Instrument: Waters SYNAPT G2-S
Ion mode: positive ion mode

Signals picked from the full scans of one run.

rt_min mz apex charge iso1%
9.35 338.341 3.7e2 - -
9.35 310.835 3.5e2 - -
9.35 136.048 3.5e2 - -
9.35 167.079 3.4e2 - -
9.35 121.040 3.4e2 - -
9.35 265.142 3.3e2 - -
9.35 277.103 3.3e2 - -
9.35 829.719 3.1e2 - -
9.35 368.869 3.0e2 - -
9.35 237.109 2.9e2 - -
9.35 436.854 2.7e2 - -
9.35 222.907 2.3e2 - -
9.35 280.195 2.2e2 - -
9.41 257.136 1.5e3 - -
9.41 252.876 1.4e3 - -
9.41 199.180 1.1e3 - -
9.41 320.863 9.5e2 - -
9.41 271.187 9.3e2 - -
9.41 233.078 9.0e2 - -
9.41 236.167 8.6e2 - -
9.41 319.259 7.1e2 - -
9.41 255.120 5.4e2 - -
9.41 285.203 5.1e2 - -
9.41 624.846 5.1e2 - -
9.41 305.155 5.0e2 - -
9.41 200.862 4.9e2 - -
9.41 261.146 4.8e2 - -
9.41 270.977 4.7e2 - -
9.41 224.029 4.3e2 - -
9.41 134.071 3.8e2 - -
9.41 311.126 3.7e2 - -
9.41 144.102 3.6e2 - -
9.41 222.147 3.5e2 - -
9.41 280.096 3.3e2 - -
9.41 166.085 3.0e2 - -
9.41 301.210 2.4e2 - -
9.41 292.071 2.3e2 - -
9.41 351.252 2.2e2 - -
9.46 327.231 1.1e3 - -
9.46 239.089 1.0e3 - -
9.46 271.152 9.5e2 - -
9.46 114.067 8.2e2 - -
9.46 301.162 7.4e2 - -
9.46 157.084 6.9e2 - -
9.46 287.144 3.9e2 - -
9.46 114.092 3.7e2 - -
9.46 274.173 3.6e2 - -
9.46 137.071 3.0e2 - -
9.46 361.147 2.8e2 - -
9.46 217.081 2.3e2 - -
9.46 126.066 1.8e2 - -
9.54 256.264 1.2e3 - -
9.54 201.073 1.2e3 - -
9.54 427.244 1.1e3 - -
9.54 185.115 9.8e2 - -
9.54 420.884 8.3e2 - -
9.54 339.251 8.3e2 - -
9.54 345.237 7.4e2 - -
9.54 241.177 5.9e2 - -
9.54 216.128 5.1e2 - -
9.54 317.135 4.7e2 - -
9.54 138.056 4.7e2 - -
9.54 838.833 3.5e2 - -
9.54 313.237 3.3e2 - -
9.54 149.108 3.3e2 - -
9.54 329.157 3.0e2 - -
9.54 172.152 2.9e2 - -
9.54 153.102 2.8e2 - -
9.54 161.108 2.6e2 - -
9.54 268.849 2.6e2 - -
9.54 175.035 2.5e2 - -
9.54 335.255 2.4e2 - -
9.54 188.119 1.7e2 - -
9.54 172.109 1.7e2 - -
9.60 430.912 1.6e3 - -
9.60 187.126 1.1e3 - -
9.60 105.954 1.0e3 - -
9.60 174.128 8.2e2 - -
9.60 350.253 5.9e2 - -
9.60 220.108 5.2e2 - -
9.60 193.131 4.9e2 - -
9.60 456.839 4.7e2 - -
9.60 325.234 4.3e2 - -
9.60 136.022 4.0e2 - -
9.60 249.146 3.8e2 - -
9.60 524.824 3.7e2 - -
9.60 329.228 3.4e2 - -
9.60 200.237 3.3e2 - -
9.60 161.019 3.1e2 - -
9.60 836.765 2.8e2 - -
9.60 259.167 2.5e2 - -
9.60 180.102 2.3e2 - -
9.68 301.075 1.2e3 - -
9.68 261.131 1.0e3 - -
9.68 242.925 9.8e2 - -
9.68 388.849 4.8e2 - -
9.68 457.291 3.2e2 - -
9.68 199.095 3.1e2 - -
9.68 182.192 2.2e2 - -
9.68 269.135 1.9e2 - -
9.74 362.926 2.0e3 - -
9.74 250.178 1.3e3 - -
9.74 138.103 8.1e2 - -
9.74 353.264 7.6e2 - -
9.74 137.108 7.6e2 - -
9.74 273.094 5.4e2 - -
9.74 383.276 4.8e2 - -
9.74 207.110 4.4e2 - -
9.74 356.286 3.9e2 - -
9.74 349.184 3.3e2 - -
9.74 326.376 2.5e2 - -
9.74 771.606 2.2e2 - -
9.74 757.701 2.2e2 - -
9.74 241.105 1.9e2 - -
9.81 245.099 9.3e2 - -
9.81 331.208 8.3e2 - -
9.81 125.071 7.3e2 - -
9.81 106.951 4.8e2 - -
9.81 582.860 3.5e2 - -
9.81 259.094 2.8e2 - -
9.81 151.088 2.6e2 - -
9.81 192.112 2.5e2 - -
9.81 191.104 2.4e2 - -
9.87 566.887 7.5e2 - -
9.87 349.269 6.2e2 - -
9.87 810.748 4.9e2 - -
9.87 692.830 4.2e2 - -
9.87 262.113 3.7e2 - -
9.87 279.156 3.5e2 - -
9.87 258.279 3.4e2 - -
9.87 809.732 3.2e2 - -
9.87 660.799 3.0e2 - -
9.87 760.817 2.8e2 - -
9.87 336.837 2.5e2 - -
9.87 171.062 2.1e2 - -
9.93 816.708 1.5e3 - -
9.93 174.082 8.9e2 - -
9.93 843.730 7.8e2 - -
9.93 218.108 7.3e2 - -
9.93 294.939 5.0e2 - -
9.93 152.118 4.5e2 - -
9.93 302.078 3.9e2 - -
9.93 149.082 3.5e2 - -
9.93 137.070 3.0e2 - -
9.93 151.097 2.9e2 - -
10.01 293.171 8.0e2 - -
10.01 176.118 5.0e2 - -
10.01 289.122 4.4e2 - -
10.01 325.198 4.2e2 - -
10.01 304.298 4.1e2 - -
10.01 373.218 4.1e2 - -
10.01 259.115 3.5e2 - -
10.01 152.082 3.3e2 - -
10.01 207.099 3.1e2 - -
10.01 166.108 3.0e2 - -
10.01 221.075 2.8e2 - -
10.01 123.100 2.4e2 - -
10.01 180.114 2.3e2 - -
10.01 151.048 1.5e2 - -
10.06 279.193 5.3e2 - -
10.06 139.087 4.3e2 - -
10.06 235.131 4.1e2 - -
10.06 259.152 2.3e2 - -
10.06 801.692 2.2e2 - -
10.06 399.248 1.9e2 - -
10.06 136.076 1.8e2 - -
10.14 230.142 1.0e3 - -
10.14 215.089 9.4e2 - -
10.14 363.249 8.8e2 - -
10.14 385.234 7.2e2 - -
10.14 393.297 7.0e2 - -
10.14 111.092 5.8e2 - -
10.14 110.072 5.5e2 - -
10.14 155.154 2.2e2 - -
10.14 158.155 2.2e2 - -
10.14 210.084 2.2e2 - -
10.14 132.987 1.5e2 - -
10.20 427.337 1.3e3 - -
10.20 365.266 7.9e2 - -
10.20 471.365 7.0e2 - -
10.20 784.710 6.3e2 - -
10.20 284.295 5.5e2 - -
10.20 634.873 5.2e2 - -
10.20 446.887 4.3e2 - -
10.20 149.023 3.8e2 - -
10.20 270.978 3.7e2 - -
10.20 758.217 3.5e2 - -
10.20 368.870 2.9e2 - -
10.20 175.099 2.3e2 - -
10.20 272.153 2.2e2 - -
10.20 410.855 2.0e2 - -
10.20 126.067 1.8e2 - -
10.20 165.138 1.8e2 - -
10.28 179.064 1.3e3 - -
10.28 378.899 5.7e2 - -
10.28 383.311 5.3e2 - -
10.28 422.882 3.6e2 - -
10.28 174.938 3.4e2 - -
10.28 811.758 2.6e2 - -
10.28 779.146 1.9e2 - -
